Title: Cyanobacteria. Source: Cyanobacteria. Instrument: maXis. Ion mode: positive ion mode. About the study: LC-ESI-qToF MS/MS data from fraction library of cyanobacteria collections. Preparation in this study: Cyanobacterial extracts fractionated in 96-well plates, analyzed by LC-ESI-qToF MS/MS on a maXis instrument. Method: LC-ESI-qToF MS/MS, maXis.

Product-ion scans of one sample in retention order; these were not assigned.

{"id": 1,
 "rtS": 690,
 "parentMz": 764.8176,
 "MZ": [500.390, 226.948, 236.148, 494.564, 430.912, 158.963, 362.922, 634.884, 566.886, 760.605, 762.610, 761.597, 352.808, 673.535, 558.844, 200.953, 501.391, 502.403],
 "intensity": [100, 93, 77, 67, 67, 66, 57, 57, 51, 46, 45, 43, 42, 39, 34, 32, 32, 30]}

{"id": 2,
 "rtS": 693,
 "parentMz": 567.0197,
 "MZ": [226.952, 362.926, 430.915, 158.964, 294.937, 564.626, 227.954, 254.292, 159.135, 265.970, 565.430, 107.966, 480.542, 529.050, 218.922, 427.897, 105.069, 360.958],
 "intensity": [100, 67, 65, 48, 19, 15, 14, 11, 9, 9, 9, 8, 8, 8, 8, 8, 8, 8]}

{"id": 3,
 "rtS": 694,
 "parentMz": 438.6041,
 "MZ": [371.159, 372.172, 242.283, 412.076, 214.263, 373.156, 146.980, 213.236, 275.134, 415.699, 371.244, 270.006, 369.081, 436.750, 172.157, 392.771, 390.857, 436.330],
 "intensity": [100, 91, 85, 60, 57, 56, 53, 52, 52, 52, 51, 49, 48, 48, 46, 46, 44, 41]}

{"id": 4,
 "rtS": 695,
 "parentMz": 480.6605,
 "MZ": [242.284, 441.295, 298.993, 305.155, 113.983, 242.924, 281.100, 415.018, 362.915, 413.263, 463.498, 478.312, 343.867, 371.148, 212.108, 477.290, 226.950, 478.221],
 "intensity": [100, 80, 62, 57, 54, 54, 54, 54, 53, 51, 51, 51, 50, 50, 49, 49, 47, 47]}

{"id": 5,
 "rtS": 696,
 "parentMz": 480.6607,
 "MZ": [441.315, 271.325, 262.152, 187.183, 406.365, 420.986, 449.015, 158.970, 219.756, 439.107, 462.492, 478.507, 238.197, 256.296, 343.856, 242.282, 257.275, 311.212],
 "intensity": [100, 84, 80, 79, 73, 73, 73, 71, 71, 71, 71, 70, 68, 68, 68, 66, 66, 66]}

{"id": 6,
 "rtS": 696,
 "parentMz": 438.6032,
 "MZ": [371.162, 226.952, 186.886, 123.023, 367.432, 214.255, 379.207, 303.178, 305.149, 369.146, 372.170, 400.351, 384.389, 242.283, 185.892, 343.668, 214.132, 373.156],
 "intensity": [100, 82, 75, 54, 51, 49, 46, 45, 45, 43, 41, 41, 40, 37, 36, 36, 35, 34]}

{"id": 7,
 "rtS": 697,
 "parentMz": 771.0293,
 "MZ": [226.951, 498.899, 430.916, 566.890, 634.879, 362.927, 158.966, 702.862, 768.489, 431.914, 363.931, 567.888, 499.912, 494.568, 767.638, 302.198, 569.512, 599.372],
 "intensity": [100, 57, 53, 45, 36, 30, 29, 28, 14, 13, 11, 10, 10, 9, 9, 8, 7, 7]}

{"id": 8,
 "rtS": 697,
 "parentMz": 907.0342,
 "MZ": [226.952, 634.873, 702.863, 770.850, 362.929, 430.913, 498.907, 566.888, 211.138, 838.836, 684.876, 465.077, 123.089, 363.942, 684.949, 603.461, 606.270, 632.264],
 "intensity": [100, 26, 23, 19, 19, 18, 12, 12, 8, 7, 7, 7, 7, 7, 7, 6, 6, 6]}

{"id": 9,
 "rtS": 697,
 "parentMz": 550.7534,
 "MZ": [548.576, 226.946, 548.345, 547.456, 497.276, 282.323, 283.336, 298.348, 547.847, 254.287, 280.307, 467.573, 476.309, 344.945, 94.066, 226.248, 363.169, 147.004],
 "intensity": [100, 58, 52, 44, 42, 39, 35, 35, 34, 32, 32, 32, 32, 32, 31, 31, 31, 30]}

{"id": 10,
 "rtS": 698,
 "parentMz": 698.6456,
 "MZ": [226.952, 430.914, 566.886, 362.926, 498.902, 634.880, 696.621, 696.007, 567.885, 352.899, 158.966, 495.572, 696.501, 294.945, 404.923, 675.257, 311.297, 301.217],
 "intensity": [100, 78, 40, 35, 27, 15, 14, 13, 12, 11, 11, 11, 10, 10, 10, 9, 8, 8]}

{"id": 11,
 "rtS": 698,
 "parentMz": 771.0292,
 "MZ": [226.951, 430.916, 362.929, 158.963, 498.905, 566.890, 702.876, 227.955, 767.662, 499.913, 768.819, 159.964, 187.080, 768.626, 540.833, 707.238, 242.940, 634.879],
 "intensity": [100, 34, 32, 32, 24, 19, 18, 13, 12, 11, 11, 10, 10, 10, 10, 9, 9, 9]}

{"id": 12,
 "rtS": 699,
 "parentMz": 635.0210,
 "MZ": [226.953, 362.928, 430.918, 158.964, 294.939, 498.903, 633.417, 90.976, 363.933, 359.991, 162.010, 272.208, 483.518, 271.254, 401.935, 432.185, 592.368, 230.923],
 "intensity": [100, 100, 80, 33, 27, 23, 22, 20, 16, 15, 12, 12, 12, 11, 11, 10, 10, 10]}

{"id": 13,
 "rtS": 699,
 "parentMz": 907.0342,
 "MZ": [226.951, 634.876, 702.865, 498.902, 770.854, 362.927, 227.955, 566.888, 158.964, 494.575, 430.918, 668.969, 573.746, 838.852, 228.959, 301.174, 420.876, 522.591],
 "intensity": [100, 42, 33, 21, 21, 19, 18, 17, 14, 14, 12, 11, 10, 10, 10, 10, 10, 9]}

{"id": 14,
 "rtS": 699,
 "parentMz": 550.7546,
 "MZ": [548.580, 548.343, 276.023, 547.558, 547.842, 226.254, 268.309, 513.313, 481.263, 534.351, 371.168, 351.163, 175.162, 277.184, 486.143, 270.311, 483.348, 260.168],
 "intensity": [100, 52, 34, 34, 31, 28, 28, 27, 27, 27, 26, 25, 25, 25, 25, 24, 24, 23]}

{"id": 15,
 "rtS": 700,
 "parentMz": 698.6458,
 "MZ": [226.952, 430.916, 566.884, 362.925, 696.640, 311.293, 680.464, 158.966, 498.900, 294.944, 424.890, 284.906, 600.467, 634.879, 669.451, 695.230, 218.920, 559.005],
 "intensity": [100, 71, 35, 19, 18, 14, 13, 12, 11, 9, 9, 9, 9, 9, 9, 9, 9, 9]}

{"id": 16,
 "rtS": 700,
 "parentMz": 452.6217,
 "MZ": [261.038, 108.959, 190.980, 450.411, 449.348, 242.277, 210.234, 188.085, 228.225, 182.890, 243.117, 107.083, 275.157, 300.319, 364.349, 433.219, 229.284, 382.301],
 "intensity": [100, 79, 74, 70, 69, 66, 63, 61, 61, 60, 60, 59, 59, 59, 59, 59, 57, 57]}

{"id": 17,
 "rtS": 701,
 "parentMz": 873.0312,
 "MZ": [226.950, 362.928, 158.966, 430.912, 634.871, 494.565, 242.922, 629.084, 804.838, 803.760, 292.962, 177.127, 503.366, 807.357, 516.178, 90.979, 294.938, 306.861],
 "intensity": [100, 27, 24, 21, 15, 15, 13, 12, 11, 11, 11, 10, 10, 10, 10, 9, 9, 9]}

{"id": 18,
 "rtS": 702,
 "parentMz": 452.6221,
 "MZ": [377.342, 382.115, 216.919, 450.281, 287.167, 187.034, 383.150, 184.888, 226.250, 385.244, 228.267, 180.990, 434.480, 230.244, 413.255, 240.267],
 "intensity": [100, 100, 92, 90, 84, 82, 82, 78, 78, 78, 75, 73, 73, 71, 69, 65]}

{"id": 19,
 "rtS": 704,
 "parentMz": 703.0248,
 "MZ": [226.951, 430.914, 362.925, 158.964, 498.896, 699.484, 699.000, 566.891, 701.390, 699.998, 700.478, 294.941, 56.991, 452.513, 699.611, 363.898, 406.293, 227.952],
 "intensity": [100, 89, 37, 37, 34, 30, 23, 14, 13, 12, 11, 10, 9, 8, 7, 7, 7, 7]}

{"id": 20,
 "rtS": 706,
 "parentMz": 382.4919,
 "MZ": [159.156, 158.168, 313.171, 243.940, 323.179, 379.238, 344.210, 107.970, 121.966, 220.066, 267.114, 244.926, 214.129, 250.100, 313.195, 328.314, 216.166, 226.946],
 "intensity": [100, 87, 87, 81, 81, 81, 79, 77, 77, 75, 75, 74, 70, 68, 68, 68, 66, 60]}

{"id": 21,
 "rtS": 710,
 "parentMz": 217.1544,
 "MZ": [158.963, 215.120, 134.959, 132.895, 47.901, 156.946, 214.158, 122.058, 215.086, 209.055, 195.819, 160.100, 198.978, 194.161],
 "intensity": [100, 80, 69, 53, 50, 47, 46, 45, 45, 44, 39, 37, 37, 36]}

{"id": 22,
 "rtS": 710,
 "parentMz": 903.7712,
 "MZ": [226.951, 362.927, 634.874, 702.859, 294.939, 770.852, 625.259, 538.254, 430.913, 498.902, 566.882, 158.962, 838.830, 504.233, 565.246, 503.244, 703.868, 316.209],
 "intensity": [100, 31, 24, 23, 20, 20, 18, 18, 17, 16, 13, 13, 12, 12, 12, 12, 12, 9]}

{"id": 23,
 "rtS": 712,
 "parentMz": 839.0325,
 "MZ": [226.951, 566.886, 702.867, 430.913, 362.925, 227.954, 498.908, 634.872, 158.963, 294.938, 567.891, 568.882, 770.861, 704.855, 499.910, 466.526, 771.887, 132.984],
 "intensity": [100, 55, 32, 28, 22, 21, 19, 18, 16, 15, 14, 14, 13, 13, 9, 9, 9, 9]}

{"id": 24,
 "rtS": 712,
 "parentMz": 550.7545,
 "MZ": [548.590, 226.948, 254.285, 468.544, 242.924, 534.556, 344.955, 123.117, 242.285, 298.349, 240.270, 548.352, 269.136, 266.291, 289.928, 362.922, 272.325, 519.346],
 "intensity": [100, 82, 81, 72, 67, 62, 61, 60, 58, 58, 57, 56, 53, 52, 52, 52, 51, 51]}

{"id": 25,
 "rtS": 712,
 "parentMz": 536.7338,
 "MZ": [284.292, 256.261, 226.953, 282.312, 534.326, 520.543, 441.331, 268.303, 493.552, 129.989, 200.948, 336.921, 533.569, 534.561, 227.963, 254.291, 507.803, 102.088],
 "intensity": [100, 81, 74, 72, 69, 65, 60, 57, 55, 53, 53, 49, 49, 49, 48, 48, 48, 47]}

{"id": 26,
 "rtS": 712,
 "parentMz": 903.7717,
 "MZ": [226.951, 634.877, 362.927, 770.850, 430.910, 901.616, 227.956, 567.884, 566.882, 292.961, 538.257, 565.239, 350.152, 570.902, 702.865, 899.692, 508.548, 899.968],
 "intensity": [100, 31, 20, 18, 13, 10, 10, 10, 9, 9, 8, 8, 7, 7, 7, 7, 6, 6]}

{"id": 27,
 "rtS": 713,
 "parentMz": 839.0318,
 "MZ": [226.952, 566.888, 702.864, 430.914, 362.928, 498.898, 158.965, 703.858, 635.879, 294.944, 566.983, 173.083, 210.768, 770.842, 439.152, 240.227, 322.213, 227.948],
 "intensity": [100, 40, 33, 32, 26, 21, 17, 14, 11, 10, 10, 10, 8, 8, 8, 8, 7, 7]}

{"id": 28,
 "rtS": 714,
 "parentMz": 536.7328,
 "MZ": [534.570, 268.301, 270.276, 284.290, 336.936, 377.175, 265.980, 492.553, 197.024, 471.348, 534.333, 316.804, 178.092, 395.837, 452.787, 534.847, 292.931, 533.329],
 "intensity": [100, 73, 70, 66, 66, 65, 62, 61, 59, 58, 58, 57, 56, 56, 56, 56, 54, 54]}

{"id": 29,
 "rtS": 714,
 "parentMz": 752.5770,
 "MZ": [709.378, 710.385, 712.379, 711.383, 693.348, 362.927, 430.904, 750.511, 749.624, 375.392, 226.951, 750.839, 290.976, 609.393, 749.841, 404.830, 216.924, 710.007],
 "intensity": [100, 67, 48, 27, 24, 16, 15, 15, 14, 13, 12, 11, 11, 11, 11, 11, 10, 10]}

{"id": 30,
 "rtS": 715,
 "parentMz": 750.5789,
 "MZ": [709.382, 711.376, 710.385, 712.384, 747.849, 226.952, 746.848, 712.437, 748.855, 694.356, 477.190, 713.386, 495.288, 683.054, 430.921, 200.974, 363.939, 746.561],
 "intensity": [100, 60, 52, 33, 29, 23, 20, 11, 10, 8, 8, 7, 7, 7, 7, 6, 6, 6]}

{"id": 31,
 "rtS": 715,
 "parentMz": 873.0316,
 "MZ": [226.951, 566.887, 702.868, 362.925, 634.866, 832.279, 294.937, 430.915, 844.589, 869.626, 175.083, 431.899, 771.579, 498.895, 275.167, 301.171, 235.130, 401.941],
 "intensity": [100, 22, 22, 22, 19, 18, 14, 13, 13, 12, 12, 10, 10, 10, 9, 9, 9, 9]}

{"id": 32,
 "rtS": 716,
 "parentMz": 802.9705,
 "MZ": [226.953, 430.914, 498.899, 362.929, 566.887, 158.967, 688.776, 244.930, 409.274, 235.087, 567.012, 324.887, 599.872, 732.606, 540.915, 197.041, 469.920, 681.532],
 "intensity": [100, 33, 21, 19, 19, 16, 11, 10, 10, 10, 10, 9, 9, 9, 8, 8, 8, 8]}

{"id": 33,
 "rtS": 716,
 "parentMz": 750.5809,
 "MZ": [709.380, 711.378, 710.387, 712.380, 746.845, 713.389, 747.856, 695.352, 696.349, 693.343, 748.855, 226.952, 495.565, 748.621, 447.898, 467.542, 430.920, 710.495],
 "intensity": [100, 53, 51, 26, 12, 9, 9, 7, 6, 6, 6, 6, 5, 5, 4, 4, 4, 4]}

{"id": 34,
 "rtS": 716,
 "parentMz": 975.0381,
 "MZ": [226.952, 430.912, 770.843, 362.927, 702.870, 158.963, 634.869, 494.564, 838.844, 498.893, 265.970, 566.880, 363.923, 827.711, 837.679, 522.601, 242.921, 277.127],
 "intensity": [100, 35, 30, 25, 24, 16, 16, 13, 13, 12, 12, 11, 10, 10, 9, 9, 9, 8]}

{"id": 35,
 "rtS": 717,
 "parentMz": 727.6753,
 "MZ": [685.434, 686.435, 226.953, 158.964, 288.243, 725.513, 591.497, 707.512, 360.769, 688.441, 725.742, 498.904, 589.870, 156.984, 449.204, 686.506, 263.193, 641.924],
 "intensity": [100, 58, 55, 54, 30, 30, 29, 27, 26, 25, 25, 23, 22, 22, 22, 22, 21, 21]}

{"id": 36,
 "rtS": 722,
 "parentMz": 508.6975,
 "MZ": [506.572, 439.147, 183.165, 453.783, 335.961, 256.265, 487.582, 111.060, 254.141, 270.312, 268.299, 258.000, 282.309, 488.523, 341.370, 440.058, 252.883, 475.952],
 "intensity": [100, 54, 50, 50, 46, 45, 45, 42, 42, 40, 39, 39, 39, 39, 38, 38, 37, 37]}

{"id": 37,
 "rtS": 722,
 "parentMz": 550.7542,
 "MZ": [296.332, 481.267, 548.582, 465.530, 300.371, 282.314, 385.174, 547.855, 327.043, 438.465, 508.984, 530.577, 506.577, 533.568, 298.350, 422.886, 547.385, 459.246],
 "intensity": [100, 90, 87, 81, 79, 70, 70, 69, 67, 67, 67, 66, 64, 63, 61, 61, 60, 58]}

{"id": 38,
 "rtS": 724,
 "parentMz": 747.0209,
 "MZ": [709.382, 710.385, 711.381, 693.347, 653.314],
 "intensity": [100, 32, 19, 5, 2]}

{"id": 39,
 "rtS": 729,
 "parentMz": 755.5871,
 "MZ": [711.381, 712.382, 710.382, 713.385, 695.348, 696.349, 714.385, 694.355, 709.382],
 "intensity": [100, 45, 30, 16, 5, 2, 2, 2, 2]}

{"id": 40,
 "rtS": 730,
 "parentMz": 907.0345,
 "MZ": [226.951, 362.924, 770.847, 634.877, 702.861, 498.901, 566.888, 903.562, 430.913, 904.562, 158.963, 838.838, 294.942, 771.854, 804.834, 625.254, 898.838, 607.260],
 "intensity": [100, 78, 64, 50, 37, 28, 27, 26, 25, 25, 24, 20, 18, 18, 13, 13, 12, 12]}

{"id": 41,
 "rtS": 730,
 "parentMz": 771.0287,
 "MZ": [226.951, 498.899, 473.070, 158.964, 362.928, 345.155, 430.912, 566.890, 634.881, 147.119, 363.927, 417.016, 431.914, 702.864, 768.666, 494.566, 474.078, 418.010],
 "intensity": [100, 29, 29, 26, 24, 23, 21, 17, 14, 13, 12, 11, 9, 9, 9, 9, 8, 8]}

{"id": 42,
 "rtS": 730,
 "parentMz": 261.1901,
 "MZ": [153.908, 259.084, 259.111, 191.071, 196.098, 219.939, 163.123, 205.158],
 "intensity": [100, 94, 94, 92, 88, 85, 81, 79]}

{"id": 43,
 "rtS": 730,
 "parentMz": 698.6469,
 "MZ": [226.950, 430.909, 566.889, 498.899, 362.928, 696.613, 311.296, 158.966, 698.644, 312.296, 634.881, 383.391, 294.938, 158.927, 561.086, 610.922, 357.161, 491.936],
 "intensity": [100, 45, 29, 24, 23, 13, 12, 11, 11, 10, 9, 8, 8, 7, 7, 7, 7, 7]}

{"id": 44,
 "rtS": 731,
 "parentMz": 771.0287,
 "MZ": [226.952, 498.902, 430.914, 566.891, 362.927, 473.078, 158.964, 634.880, 635.880, 702.871, 294.939, 345.163, 700.625, 474.073, 417.009, 768.670, 529.131, 499.905],
 "intensity": [100, 78, 62, 41, 40, 30, 19, 19, 14, 14, 12, 11, 10, 8, 8, 8, 7, 7]}

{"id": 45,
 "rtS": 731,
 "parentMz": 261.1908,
 "MZ": [257.901, 259.118, 185.044, 205.090, 97.963, 258.281, 259.283],
 "intensity": [100, 86, 84, 80, 76, 76, 73]}

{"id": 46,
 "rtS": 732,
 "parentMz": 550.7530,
 "MZ": [508.547, 548.573, 226.955, 298.309, 509.308, 518.337, 340.352, 548.350, 404.922, 481.136, 548.320, 509.586, 180.076, 298.343, 417.080, 548.507, 260.020, 429.314],
 "intensity": [100, 55, 52, 52, 47, 46, 45, 45, 44, 43, 43, 40, 39, 39, 39, 39, 38, 38]}

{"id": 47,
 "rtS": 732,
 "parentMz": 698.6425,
 "MZ": [430.915, 226.952, 566.886, 362.926, 498.898, 158.963, 634.890, 311.291, 696.617, 696.656, 696.789, 227.954, 681.215, 223.093, 194.997, 632.142, 245.976, 354.897],
 "intensity": [100, 63, 40, 32, 19, 18, 13, 10, 8, 8, 8, 8, 7, 7, 7, 6, 6, 6]}

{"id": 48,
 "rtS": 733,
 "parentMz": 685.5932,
 "MZ": [226.950, 683.429, 430.914],
 "intensity": [100, 84, 80]}

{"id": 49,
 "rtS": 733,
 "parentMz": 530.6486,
 "MZ": [226.949, 362.922, 430.917, 528.544, 398.454, 95.879, 344.140, 528.392, 227.971, 133.959, 528.431, 297.059, 363.924, 404.910, 84.105, 158.963, 438.465, 528.504],
 "intensity": [100, 19, 17, 14, 12, 12, 12, 11, 10, 10, 10, 9, 9, 9, 9, 9, 9, 9]}

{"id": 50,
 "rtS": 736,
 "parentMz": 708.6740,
 "MZ": [663.455, 495.266, 664.459, 551.330, 496.268, 607.388, 439.203, 665.459, 552.329, 608.388, 440.207, 705.424, 383.143, 553.333, 497.275, 609.395, 706.487, 226.955],
 "intensity": [100, 50, 44, 30, 21, 18, 12, 10, 9, 7, 5, 5, 5, 4, 4, 4, 3, 3]}

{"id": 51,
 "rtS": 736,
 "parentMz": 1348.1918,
 "MZ": [685.435, 686.439, 687.443, 726.463, 498.904, 566.888, 688.455, 630.652],
 "intensity": [100, 49, 12, 3, 3, 2, 2, 2]}

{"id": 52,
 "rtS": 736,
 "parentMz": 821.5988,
 "MZ": [685.434, 686.438, 687.441, 226.952, 161.106, 158.965, 162.124, 439.199, 163.128, 821.587, 340.271, 157.081, 263.129, 487.341, 488.839, 688.447, 703.442, 164.119],
 "intensity": [100, 39, 20, 12, 9, 8, 6, 5, 5, 4, 4, 4, 4, 4, 4, 4, 3, 3]}

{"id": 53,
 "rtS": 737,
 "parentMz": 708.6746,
 "MZ": [663.453, 495.266, 664.455, 551.328, 439.201, 496.267, 607.392, 552.332, 608.391, 665.461, 440.203, 383.136, 497.272, 553.329, 665.513, 226.951, 705.471, 664.536],
 "intensity": [100, 57, 53, 32, 23, 20, 18, 13, 11, 8, 6, 5, 5, 4, 3, 3, 3, 3]}

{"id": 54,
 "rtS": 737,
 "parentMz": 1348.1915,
 "MZ": [685.435, 686.440, 687.441, 226.951, 688.446, 362.927, 1275.824, 703.446, 665.293, 686.515, 726.461, 1185.284],
 "intensity": [100, 50, 9, 7, 5, 3, 3, 2, 2, 2, 2, 2]}

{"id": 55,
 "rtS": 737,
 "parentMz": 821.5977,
 "MZ": [685.434, 686.437, 687.442, 226.949, 161.106, 157.099, 163.121, 786.540, 688.646, 160.113, 158.964, 430.915, 753.628, 158.160, 294.948, 685.792, 786.027, 379.940],
 "intensity": [100, 67, 20, 12, 10, 9, 8, 8, 6, 6, 6, 5, 5, 5, 5, 5, 4, 4]}

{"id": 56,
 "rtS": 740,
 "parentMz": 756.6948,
 "MZ": [712.384, 685.435, 686.442, 713.383, 711.380, 754.423, 226.949, 753.424, 687.447, 673.530, 754.652, 498.903, 714.386, 362.927, 294.942, 755.039, 752.620, 263.129],
 "intensity": [100, 77, 64, 38, 37, 31, 26, 25, 22, 18, 14, 12, 12, 12, 11, 11, 10, 10]}

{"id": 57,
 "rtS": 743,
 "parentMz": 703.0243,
 "MZ": [430.914, 226.952, 498.899, 158.964, 566.888, 362.927, 701.413, 663.452, 431.921, 363.931, 634.872, 294.940, 227.950, 551.337, 401.227, 500.901, 195.061, 432.917],
 "intensity": [100, 94, 35, 34, 33, 31, 25, 18, 17, 11, 9, 8, 7, 6, 6, 6, 5, 5]}

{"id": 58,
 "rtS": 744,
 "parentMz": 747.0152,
 "MZ": [709.383, 710.380, 711.377, 226.952, 494.575, 608.871, 653.312, 155.093, 566.889, 235.130, 205.165, 214.153, 327.201, 447.920, 569.470, 259.222, 521.214, 243.938],
 "intensity": [100, 33, 29, 12, 7, 6, 6, 5, 5, 5, 5, 5, 4, 4, 4, 4, 4, 4]}

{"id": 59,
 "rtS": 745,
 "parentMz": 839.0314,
 "MZ": [226.952, 702.864, 566.891, 430.914, 362.926, 498.904, 294.939, 158.967, 634.877, 437.189, 704.874, 428.030, 115.110, 319.243, 174.190, 227.958, 265.968, 298.894],
 "intensity": [100, 44, 29, 20, 18, 12, 11, 10, 9, 8, 7, 6, 6, 6, 6, 5, 5, 5]}

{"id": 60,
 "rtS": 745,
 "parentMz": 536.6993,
 "MZ": [285.293, 284.298, 226.949, 492.557, 445.780, 299.064, 310.308, 405.300, 366.191, 489.118, 265.967, 447.904, 97.095, 256.262, 367.224, 268.306, 354.397, 520.552],
 "intensity": [100, 89, 54, 50, 36, 35, 35, 34, 32, 32, 31, 31, 30, 30, 30, 29, 29, 29]}

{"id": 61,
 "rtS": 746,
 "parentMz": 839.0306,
 "MZ": [226.951, 702.863, 430.914, 566.887, 158.966, 634.881, 362.929, 498.901, 567.891, 770.843, 227.967, 703.863, 160.114, 228.955, 244.923, 565.858, 362.855, 195.172],
 "intensity": [100, 48, 28, 27, 27, 25, 19, 17, 11, 11, 7, 7, 6, 6, 6, 6, 6, 5]}

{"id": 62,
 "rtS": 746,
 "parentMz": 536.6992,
 "MZ": [284.297, 534.549, 309.327, 534.793, 265.972, 200.950, 422.478, 533.811, 480.941, 502.725, 97.103, 229.239, 370.391, 271.326, 533.335, 116.105, 226.949, 270.327],
 "intensity": [100, 65, 58, 55, 53, 52, 52, 52, 50, 49, 46, 46, 44, 43, 41, 39, 39, 39]}

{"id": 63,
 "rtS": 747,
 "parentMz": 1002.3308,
 "MZ": [494.567, 495.570, 466.536, 522.596, 362.924, 226.952, 158.965, 467.540, 702.864, 496.569, 294.943, 999.728, 430.918, 498.898, 523.603, 409.158, 494.669, 468.539],
 "intensity": [100, 46, 24, 21, 21, 20, 16, 14, 11, 9, 9, 8, 8, 8, 7, 6, 6, 6]}

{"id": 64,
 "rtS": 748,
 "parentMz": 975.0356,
 "MZ": [466.533, 494.566, 467.537, 430.913, 362.928, 226.951, 495.572, 498.901, 294.942, 158.962, 838.833, 770.850, 468.538, 702.874, 973.485, 431.915, 496.563, 906.833],
 "intensity": [100, 48, 25, 25, 18, 16, 15, 14, 9, 8, 8, 8, 7, 7, 6, 6, 6, 5]}

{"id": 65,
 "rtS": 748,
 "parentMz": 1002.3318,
 "MZ": [494.565, 495.569, 226.951, 466.535, 467.537, 522.597, 430.918, 496.573, 523.595, 362.926, 770.841, 702.859, 838.857, 173.023, 393.104, 1000.706, 536.608, 158.964],
 "intensity": [100, 40, 37, 33, 31, 18, 13, 12, 9, 8, 8, 7, 7, 6, 6, 6, 6, 6]}

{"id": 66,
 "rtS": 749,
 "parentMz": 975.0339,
 "MZ": [466.532, 494.565, 226.953, 467.541, 495.569, 430.914, 498.901, 362.927, 838.835, 566.891, 702.855, 770.854, 468.537, 294.940, 496.566, 227.958, 442.296, 972.774],
 "intensity": [100, 52, 27, 26, 25, 21, 21, 17, 13, 12, 12, 11, 9, 7, 6, 5, 5, 5]}

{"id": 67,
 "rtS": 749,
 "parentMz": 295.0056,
 "MZ": [158.964, 226.952, 160.134, 293.244, 176.979, 102.856, 160.162, 223.085, 201.101, 231.169, 227.031, 142.120, 161.029, 157.007, 161.947, 162.132, 293.177, 60.931],
 "intensity": [100, 68, 18, 14, 7, 6, 6, 6, 6, 6, 6, 6, 6, 6, 6, 6, 5, 5]}

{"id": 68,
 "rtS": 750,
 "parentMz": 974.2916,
 "MZ": [466.534, 494.564, 226.952, 467.534, 495.569, 430.915, 362.925, 702.859, 468.542, 770.853, 838.833, 496.573, 566.893, 294.940, 970.456, 634.882, 673.930, 392.990],
 "intensity": [100, 62, 47, 43, 27, 27, 25, 17, 14, 11, 8, 8, 7, 7, 6, 5, 5, 5]}

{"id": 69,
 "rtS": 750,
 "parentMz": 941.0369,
 "MZ": [466.533, 226.949, 430.913, 362.932, 467.539, 566.895, 838.817, 498.897, 770.851, 184.077, 155.096, 260.118, 937.822, 914.961, 863.687, 375.255, 634.929, 838.856],
 "intensity": [100, 49, 40, 26, 21, 18, 17, 13, 12, 11, 11, 11, 10, 10, 10, 9, 9, 9]}
